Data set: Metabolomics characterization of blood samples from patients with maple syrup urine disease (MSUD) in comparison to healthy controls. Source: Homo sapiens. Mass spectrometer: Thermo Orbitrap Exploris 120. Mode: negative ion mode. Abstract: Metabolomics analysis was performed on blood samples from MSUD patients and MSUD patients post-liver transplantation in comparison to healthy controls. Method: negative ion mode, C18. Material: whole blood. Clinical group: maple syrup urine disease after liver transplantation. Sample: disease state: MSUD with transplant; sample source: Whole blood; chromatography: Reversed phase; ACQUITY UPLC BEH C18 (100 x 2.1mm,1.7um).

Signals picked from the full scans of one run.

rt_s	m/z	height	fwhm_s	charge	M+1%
29	412.9010	1.1e6	1	-	-
29	476.9327	1.0e6	1	-	-
29	590.8838	9.2e5	1	-	-
29	280.9787	8.9e5	1	-	-
29	574.9098	8.5e5	1	-	-
29	74.0247	8.3e5	2	-	-
29	380.9140	8.1e5	1	-	-
29	494.9040	7.9e5	1	-	-
30	313.0529	1.1e7	2	1	11
30	320.9971	8.2e6	1	1	8
30	142.9752	6.8e6	2	1	4
30	336.9711	6.8e6	1	1	9
30	351.0086	6.5e6	1	1	12
30	418.9742	6.0e6	1	1	11
30	187.0014	5.0e6	1	1	5
30	238.9940	4.5e6	1	-	-
30	434.9481	4.1e6	1	1	13
30	145.0619	3.5e6	1	-	-
30	335.0346	3.3e6	1	1	13
30	352.9449	2.8e6	1	-	-
30	433.0114	2.8e6	1	1	15
30	448.9863	2.6e6	1	1	16
30	516.9512	2.2e6	1	1	10
30	227.0650	2.1e6	1	-	-
30	404.9585	2.1e6	1	-	-
30	322.9554	1.9e6	1	-	-
30	88.0404	1.8e6	1	-	-
30	420.9325	1.7e6	1	-	-
30	530.9890	1.6e6	1	1	22
30	532.9252	1.5e6	1	-	-
30	146.9831	1.4e6	1	-	-
30	450.9220	1.3e6	1	-	-
30	224.9783	1.2e6	2	-	-
30	546.9636	1.1e6	1	-	-
30	283.0287	1.1e6	2	-	-
30	614.9282	1.1e6	1	-	-
30	598.9545	1.0e6	1	-	-
30	338.9292	1.0e6	1	-	-
30	253.0306	9.8e5	1	-	-
30	172.9858	9.0e5	1	-	-
30	162.9570	8.7e5	1	-	-
30	515.0145	8.4e5	1	-	-
30	112.9856	7.9e5	2	-	-
30	628.9665	7.9e5	1	-	-
30	201.0381	4.9e6	1	-	-
30	217.0120	2.2e6	1	-	-
30	254.9679	1.3e6	2	-	-
30	200.0541	1.1e6	1	-	-
30	299.0025	8.7e5	2	-	-
30	243.0389	8.7e5	1	-	-
30	305.0688	6.8e6	1	2	26
30	649.1009	2.5e6	1	1	26
30	118.0510	1.9e6	1	-	-
30	671.0830	1.5e6	1	1	30
30	633.1269	1.4e6	1	1	24
30	687.0566	1.3e6	1	1	28
30	709.0386	1.1e6	1	-	-
30	316.0596	9.8e5	1	-	-
30	179.0561	2.8e7	1	1	6
30	269.0878	1.9e7	2	1	11
30	71.0138	7.1e6	1	1	6
30	119.0350	4.9e6	1	1	5
30	113.0244	4.1e6	1	1	6
30	161.0456	3.9e6	1	1	7
30	101.0244	3.6e6	1	-	-
30	239.0773	3.5e6	1	1	8
30	611.1448	3.3e6	1	1	23
30	181.0718	2.9e6	1	1	6
30	225.0616	2.2e6	1	-	-
30	337.0545	1.2e6	1	1	11
30	149.0456	1.2e6	1	-	-
30	131.0350	1.1e6	1	-	-
30	298.1144	9.0e5	1	-	-
31	215.0328	2.5e7	1	1	7
31	343.9948	2.5e6	1	-	-
31	174.0884	8.9e5	1	-	-
31	267.0722	5.5e6	1	-	-
31	128.0353	6.4e6	1	1	5
31	308.0988	2.4e6	1	-	-
31	420.9725	1.6e6	1	-	-
31	466.9989	1.4e6	1	-	-
31	442.9544	1.2e6	1	-	-
31	362.0507	1.0e6	1	-	-
32	347.0397	5.1e7	1	1	11
32	167.0210	3.9e7	1	1	6
32	384.9957	8.1e6	1	1	10
32	154.0622	6.9e6	1	1	7
32	369.0218	4.3e6	1	1	12
32	103.0401	1.6e6	2	-	-
32	505.9885	1.5e6	1	1	11
32	212.0653	1.2e6	1	-	-
32	482.9728	1.1e6	1	1	16
32	404.9986	1.1e6	1	-	-
32	458.9285	9.0e5	1	-	-
32	228.0392	8.5e5	1	-	-
32	306.0766	2.6e7	1	1	11
32	426.0223	9.9e6	1	1	12
32	114.0561	4.7e6	1	-	-
32	344.0324	4.3e6	1	1	10
32	88.0404	3.5e6	1	-	-
32	328.0586	3.0e6	1	-	-
32	130.0622	2.7e6	1	-	-
32	377.0857	2.6e6	1	1	10
32	290.0882	2.6e6	1	1	11
32	558.0646	2.0e6	1	-	-
32	134.8947	1.5e6	1	-	-
32	539.1387	1.3e6	1	-	-
32	563.1830	1.2e6	1	-	-
32	341.1090	9.8e5	1	-	-
32	263.4753	8.8e5	2	-	-
32	215.0328	2.2e7	7	-	-
32	346.0558	1.4e7	1	1	11
32	201.0255	7.6e6	2	1	5
32	256.0594	6.7e6	1	1	8
32	199.0379	6.1e6	1	-	-
32	158.9391	2.0e6	1	-	-
32	201.0349	2.0e6	1	-	-
32	463.9782	1.8e6	1	-	-
32	187.0099	1.5e6	1	1	13
32	223.0823	1.2e6	1	-	-
32	444.0330	1.2e6	1	-	-
32	258.0750	1.1e6	1	-	-
32	448.0043	1.0e6	1	-	-
32	202.0263	1.0e6	1	1	16
32	176.9811	1.0e6	2	-	-
32	197.0316	8.9e5	1	-	-
32	428.0590	8.1e5	1	-	-
32	243.0623	8.7e5	1	-	-
32	283.0287	8.5e5	2	-	-
33	112.0517	1.5e6	2	-	-
33	310.1145	1.2e6	4	1	11
33	283.1035	7.8e5	2	1	13
33	116.0717	6.5e6	2	1	6
33	198.0748	1.3e6	2	-	-
33	214.0487	1.2e6	3	-	-
33	156.9909	2.2e7	7	-	-
33	142.9752	4.0e6	7	-	-
33	135.0312	3.3e6	1	1	5
33	180.0666	2.6e6	2	1	13
33	296.1352	2.3e6	2	1	14
33	94.9251	2.1e6	2	-	-
33	267.0725	8.8e5	5	-	-
34	116.9725	4.2e6	2	-	-
34	92.9280	3.2e6	2	-	-
34	100.9336	1.3e6	2	-	-
34	102.9568	7.7e5	5	-	-
34	117.0557	4.9e6	1	1	10
34	108.9020	2.4e6	4	-	-
34	96.9696	1.5e6	3	-	-
34	201.0380	1.1e6	3	1	8
34	171.0275	1.0e6	5	-	-
34	141.0169	3.6e7	6	1	4
34	89.0244	2.2e7	1	1	4
34	223.0200	1.7e6	6	-	-
34	336.9711	1.5e6	5	1	9
34	320.9971	1.3e6	5	1	10
34	269.0878	2.0e7	4	1	10
34	117.0557	7.7e6	1	1	6
34	297.1192	6.0e6	3	1	13
35	89.0244	2.1e7	2	1	4
35	92.9280	3.2e6	3	-	-
35	94.9251	2.0e6	4	-	-
35	264.9520	1.6e6	5	-	-
35	195.0510	9.0e5	5	-	-
35	113.0244	8.0e5	2	-	-
35	302.9080	7.9e5	4	-	-
35	110.8990	1.7e6	5	-	-
35	348.0009	2.5e6	7	-	-
35	310.1509	9.8e5	3	1	14
35	385.9569	8.2e5	7	-	-
36	117.0557	7.1e6	2	-	-
36	89.0244	2.0e7	3	-	-
36	212.0904	1.4e6	4	1	8
36	87.0088	1.2e6	4	-	-
36	130.9442	1.0e6	6	-	-
36	130.0874	6.0e6	4	-	-
36	228.0644	1.2e6	5	-	-
37	108.9020	1.4e6	3	-	-
38	126.9647	1.1e6	8	-	-
38	116.9285	8.7e5	4	-	-
38	116.9725	1.5e6	1	-	-
38	71.0138	1.5e6	1	-	-
38	367.1054	1.2e6	5	1	12
38	158.9892	1.0e6	1	-	-
39	116.0717	2.0e6	2	-	-
39	130.0874	6.1e6	1	1	7
39	234.9758	3.0e6	4	-	-
40	180.0666	1.9e6	2	1	8
40	116.9286	2.1e6	1	-	-
40	130.0874	6.2e6	3	1	7
41	116.9286	3.8e6	1	-	-
41	100.9336	9.2e5	2	-	-
41	134.8947	1.9e6	3	-	-
41	160.9355	1.8e6	2	-	-
42	234.9758	4.8e6	3	-	-
42	116.9285	4.1e6	1	-	-
42	236.9713	1.9e6	4	-	-
43	116.9286	4.1e6	3	-	-
43	160.9355	1.5e6	2	-	-
44	236.9713	1.9e6	1	-	-
45	160.9355	1.5e6	1	-	-
45	116.9285	4.0e6	6	-	-
45	216.8538	9.9e5	27	-	-
46	202.0788	2.2e6	5	-	-
46	126.9647	1.1e6	4	-	-
46	234.9758	5.0e6	8	-	-
46	236.9713	1.9e6	3	-	-
48	145.9631	3.5e6	1	-	-
49	202.0788	2.3e6	8	-	-
49	80.9168	7.7e5	12	-	-
50	145.9630	3.4e6	2	-	-
50	116.9286	3.3e6	2	-	-
51	160.9355	1.2e6	2	-	-
52	234.9758	5.0e6	2	-	-
52	236.9713	2.0e6	7	-	-
52	126.9647	1.1e6	8	-	-
53	160.9355	1.2e6	2	-	-
53	158.9391	7.9e5	2	-	-
54	234.9758	4.9e6	2	-	-
55	160.9355	1.2e6	5	-	-
56	236.9713	1.9e6	3	-	-
56	158.9392	9.0e5	4	-	-
56	116.9285	3.2e6	1	-	-
57	234.9758	4.8e6	3	-	-
57	80.9168	7.8e5	3	-	-
57	158.9395	7.8e5	2	-	-
58	145.9630	3.5e6	2	-	-
58	126.9647	1.1e6	7	-	-
58	236.9713	1.9e6	2	-	-
58	116.9285	3.3e6	3	1	0
59	130.0874	8.4e5	10	-	-
59	126.9647	9.9e5	2	-	-
60	235.9736	7.1e6	24	-	-
61	145.9630	3.5e6	6	-	-
61	177.9682	9.1e5	24	-	-
62	116.9285	3.3e6	1	-	-
63	116.9285	3.1e6	2	-	-
63	236.9713	2.0e6	8	-	-
63	160.9356	1.0e6	2	-	-
65	80.9168	7.7e5	4	-	-
67	116.9285	3.0e6	2	-	-
68	236.9713	1.9e6	2	-	-
68	160.9355	8.2e5	3	-	-
68	145.9630	3.4e6	4	-	-
69	236.9713	1.9e6	2	-	-
71	116.9285	2.9e6	2	-	-
71	160.9355	7.9e5	5	-	-
72	234.9758	5.3e6	47	-	-
72	236.9713	2.0e6	5	-	-
72	177.9682	9.5e5	14	-	-
73	116.9285	2.9e6	1	-	-
74	221.9580	7.8e5	18	-	-
75	116.9285	2.9e6	2	-	-
76	116.9285	2.9e6	3	-	-
78	236.9713	1.9e6	4	-	-
78	221.9580	7.8e5	5	-	-
78	177.9682	9.2e5	2	-	-
79	116.9285	2.9e6	2	-	-
80	236.9713	2.0e6	2	-	-
81	116.9285	2.9e6	2	-	-
82	236.9713	2.0e6	2	-	-
84	116.9285	2.8e6	4	-	-
84	177.9682	9.7e5	6	-	-
84	221.9580	8.3e5	4	-	-
85	160.9355	1.1e6	5	-	-
88	116.9285	2.6e6	1	-	-
90	160.9355	4.5e6	3	-	-
91	116.9286	2.4e6	2	-	-
91	236.9713	2.0e6	2	-	-
92	145.9631	3.2e6	2	-	-
92	160.9355	7.6e6	2	-	-
92	116.9285	2.4e6	2	-	-
92	126.9647	1.1e6	14	-	-
92	221.9580	8.5e5	13	-	-
92	80.9168	7.9e5	12	-	-
93	235.9736	7.5e6	33	-	-
93	177.9682	1.0e6	10	-	-
93	236.9713	2.1e6	12	-	-
94	164.0717	1.0e6	2	-	-
95	141.0170	9.1e5	33	-	-
96	158.9392	1.6e6	5	1	1
97	129.0557	4.0e6	1	-	-
97	100.9336	2.2e6	3	-	-
97	164.0717	1.2e7	1	1	10
98	359.1248	2.1e6	1	1	21
99	203.0825	7.6e6	2	1	12
99	263.1037	2.1e6	2	1	14
99	363.0290	8.2e5	2	1	12
99	129.0557	1.3e7	3	1	6
99	130.9442	3.6e6	4	-	-
99	188.9863	1.1e6	2	1	6
99	217.0652	9.2e5	2	1	9
100	141.0169	9.7e5	4	-	-
100	100.9336	3.5e6	4	-	-
100	172.9914	1.1e7	1	1	6
101	468.0542	9.7e5	2	1	21
101	294.0554	1.8e7	2	1	13
101	357.0510	2.5e6	2	1	12
101	212.0023	1.9e6	2	1	9
101	426.0070	2.5e6	3	1	15
101	116.9285	2.4e6	2	-	-
101	161.9356	1.5e6	11	-	-
102	131.9443	9.8e5	5	-	-
102	462.1917	2.5e6	2	1	23
102	145.0870	2.1e6	2	1	7
102	126.9646	1.1e6	19	-	-
102	178.0510	1.3e6	2	1	9
102	224.0618	1.1e6	4	2	22
103	160.9355	1.3e7	12	-	-
103	100.9336	6.1e6	4	-	-
103	159.9392	3.6e6	22	-	-
103	161.9356	1.6e6	3	1	13
103	252.0448	2.1e7	2	1	11
104	203.0020	3.1e6	2	1	7
104	482.0699	1.2e6	2	1	24
104	187.0069	7.0e7	2	1	7
104	161.9359	1.1e6	2	-	-
104	434.1967	1.1e6	2	1	19
105	460.1760	6.3e6	2	1	18
105	189.1132	8.4e5	3	1	8
105	235.9736	3.4e6	8	-	-
105	168.9894	1.5e6	3	-	-
105	208.0615	1.3e6	2	1	12
105	121.0295	1.3e6	2	1	7
107	160.9355	1.1e7	7	-	-
107	171.1027	1.5e6	9	-	-
108	242.1762	1.5e6	2	1	13
108	311.6659	2.5e6	2	2	35
108	204.9424	2.3e6	22	-	-
108	144.0455	1.8e6	2	1	10
108	624.3391	1.1e6	2	1	38
108	101.9337	9.3e5	8	-	-
109	100.9337	8.8e6	2	-	-
109	130.9442	8.2e6	2	-	-
109	313.1194	1.3e6	4	1	22
109	170.0737	1.1e7	2	1	13
109	185.0972	5.2e6	2	1	14
109	169.0659	3.1e6	2	1	14
109	202.0907	2.6e6	2	1	11
109	263.6282	1.9e6	2	2	30
109	229.0870	9.7e5	2	1	16
109	115.9207	9.4e5	6	-	-
109	205.1233	8.1e5	2	1	15
110	259.1121	5.4e6	2	1	13
110	225.1245	1.1e6	3	1	14
110	203.9461	1.1e6	22	-	-
110	359.0374	9.2e5	2	1	9
110	100.9336	9.9e6	3	-	-
111	255.6307	2.1e6	2	2	28
111	280.6221	9.3e5	2	2	25
111	367.2125	3.9e6	4	1	20
111	327.2178	1.4e6	6	1	18
111	467.1379	1.3e6	4	1	25
111	564.2581	1.0e6	4	1	26
111	244.9082	9.6e5	2	1	8
111	100.9336	1.0e7	2	-	-
111	130.9442	1.0e7	3	-	-
112	367.1585	1.7e6	2	1	19
113	162.0560	1.1e6	2	1	12
114	293.1759	8.3e5	2	1	18
114	369.1741	1.9e6	2	1	20
114	100.9336	1.1e7	2	-	-
114	464.3019	2.2e6	2	1	28
114	514.2845	8.4e5	2	1	28
115	353.2333	1.1e6	5	1	23
115	174.9511	1.8e6	12	-	-
115	285.2071	1.0e7	2	1	17
115	351.2177	3.0e6	6	1	21
116	145.9630	3.6e6	61	-	-
116	412.9665	7.8e5	2	1	10
116	134.8946	7.8e5	5	-	-
116	507.2237	1.7e6	2	1	29
116	192.0666	1.2e6	3	-	-
117	248.0800	4.7e6	3	2	24
117	158.9391	4.0e6	26	-	-
117	200.8589	3.7e6	10	-	-
117	497.1674	2.4e6	3	1	24
117	105.0172	1.7e6	11	-	-
117	201.8590	8.9e5	13	-	-
117	548.2632	8.3e5	8	-	-
117	157.1234	7.9e5	3	1	11
118	130.9442	1.2e7	3	-	-
118	239.0597	1.6e6	2	1	6
118	131.9443	1.5e6	21	-	-
118	126.9646	1.1e6	6	-	-
118	311.2229	1.2e7	5	1	20
118	101.9337	1.5e6	13	-	-
118	449.3104	1.4e6	4	-	-
118	100.9336	1.3e7	6	-	-
119	115.9207	1.4e6	13	-	-
119	498.2896	1.9e6	5	1	28
119	134.8947	9.6e5	10	-	-
119	448.3069	4.8e6	5	-	-
120	335.2229	1.7e6	7	1	24
120	211.1340	9.0e5	3	1	13
120	230.8694	2.1e6	14	-	-
120	510.9534	1.7e6	10	-	-
120	309.2072	1.2e6	6	1	19
120	161.9136	8.2e5	12	-	-
121	130.9442	1.1e7	2	-	-
